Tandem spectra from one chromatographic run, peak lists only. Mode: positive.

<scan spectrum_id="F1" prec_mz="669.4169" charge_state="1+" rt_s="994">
<masses>179.176 283.280 333.274 349.126 361.334 369.357 385.165 400.302 407.080 447.022 483.396 543.424 544.496 545.423 579.809 581.817 608.457 611.396 612.099 650.335 651.708 652.539</masses>
<heights>3 1 4 1 2 3 6 3 4 4 4 2 1 5 3 2 1 100 2 6 5 4</heights>
</scan>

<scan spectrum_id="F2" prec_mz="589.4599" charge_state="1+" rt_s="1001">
<masses>123.089 149.175 161.139 175.187 277.271 293.320 319.367 327.232 337.665 341.234 383.149 389.031 392.902 406.342 411.457 417.364 423.280 429.288 431.427 435.144 459.388 463.373 471.353 501.392 507.106 515.434 529.161 531.440 533.121 554.337 555.454 561.575 562.194 570.661 571.433 572.473</masses>
<heights>3 2 5 3 5 3 4 4 2 2 2 4 2 2 2 2 2 2 2 2 3 2 3 3 7 2 4 100 2 3 2 5 2 3 21 3</heights>
</scan>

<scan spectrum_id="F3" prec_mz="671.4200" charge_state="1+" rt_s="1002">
<masses>165.113 245.116 309.111 339.259 398.374 412.954 439.199 483.995 515.507 517.021 540.627 545.032 546.338 563.127 564.415 566.661 570.369 572.607 583.387 584.379 594.263 595.676 611.284 612.383 613.471 614.313 615.174 626.557 627.356 630.909 632.283 635.318 639.400 653.469 654.491 662.948</masses>
<heights>6 6 5 8 5 6 5 5 6 6 15 11 7 7 10 14 7 6 11 7 8 7 24 100 53 10 7 9 6 5 9 12 7 46 23 16</heights>
</scan>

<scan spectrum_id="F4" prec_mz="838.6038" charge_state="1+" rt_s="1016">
<masses>112.888 136.014 146.982 168.101 184.073 210.261 247.292 277.885 280.054 328.945 485.171 547.470 548.475 569.455 569.907 570.456 603.951 655.359 660.527 693.442 694.449 724.114 753.522</masses>
<heights>5 5 61 5 25 5 5 5 4 5 5 8 32 17 7 100 5 6 5 7 62 6 37</heights>
</scan>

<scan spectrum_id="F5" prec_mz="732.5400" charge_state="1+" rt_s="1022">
<masses>184.000 185.015 186.008 591.533 592.668 715.487</masses>
<heights>100 30 11 7 2 1</heights>
</scan>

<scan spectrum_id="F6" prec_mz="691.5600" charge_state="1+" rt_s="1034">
<masses>184.057 185.034 186.049 672.529 673.552</masses>
<heights>100 29 13 3 12</heights>
</scan>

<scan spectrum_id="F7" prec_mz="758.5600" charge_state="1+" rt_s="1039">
<masses>184.002 184.996 185.998 496.456</masses>
<heights>100 30 11 1</heights>
</scan>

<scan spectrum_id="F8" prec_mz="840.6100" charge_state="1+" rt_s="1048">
<masses>184.117 219.275 341.374 502.551 524.423 530.316 534.124 603.545 627.640 655.636 657.580 700.125 763.510 769.619 780.688 781.545 782.568 802.569 803.736 808.640 820.178 822.940 823.743 840.598</masses>
<heights>7 1 1 1 1 1 1 9 11 1 2 1 1 1 15 40 100 23 5 2 1 2 2 3</heights>
</scan>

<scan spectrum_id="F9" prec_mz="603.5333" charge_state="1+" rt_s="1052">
<masses>133.142 137.095 147.075 149.061 151.163 161.168 163.048 165.133 175.138 179.165 185.172 191.193 193.226 199.096 203.176 213.186 223.203 235.173 237.069 245.267 249.270 255.199 263.170 265.250 267.263 273.213 283.297 301.225 319.263 320.280 323.372 325.380 341.287 529.490 547.643 603.527</masses>
<heights>2 4 4 12 4 7 11 4 9 4 4 5 5 3 2 2 2 3 4 17 6 2 64 8 29 2 3 7 72 2 4 2 10 15 8 100</heights>
</scan>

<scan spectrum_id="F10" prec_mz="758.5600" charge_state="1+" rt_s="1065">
<masses>184.065 185.067 186.084</masses>
<heights>100 31 10</heights>
</scan>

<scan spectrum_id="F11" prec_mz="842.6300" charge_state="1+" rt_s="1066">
<masses>502.351 503.254 518.393 540.429 588.375 600.383 603.725 649.024 679.098 680.997 744.677 745.655 760.856 770.788 771.663 782.567 783.718 784.633 804.017 804.662 805.664 810.605 814.435 820.780 824.901 825.808 829.074</masses>
<heights>2 1 3 1 2 5 4 3 2 3 1 4 1 2 13 3 24 100 14 77 20 2 1 1 9 2 1</heights>
</scan>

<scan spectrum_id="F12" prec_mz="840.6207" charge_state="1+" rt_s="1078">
<masses>184.059 424.663 479.432 487.358 516.852 543.205 544.299 560.355 566.600 584.314 605.404 655.699 656.689 657.597 671.541 678.071 687.988 699.786 758.492 778.514 779.546 780.686 781.578 782.637 797.577 799.244 802.128 804.693 805.668 808.715 810.771 822.862 823.853 824.620 827.586</masses>
<heights>8 1 1 1 1 1 5 3 1 2 1 3 2 3 1 1 3 1 2 2 1 11 39 100 1 1 3 2 3 7 2 7 1 1 2</heights>
</scan>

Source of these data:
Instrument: LTQ Velos ETD
Method: LC-MS/MS lipidomics, positive mode
Run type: pooled QC
Title: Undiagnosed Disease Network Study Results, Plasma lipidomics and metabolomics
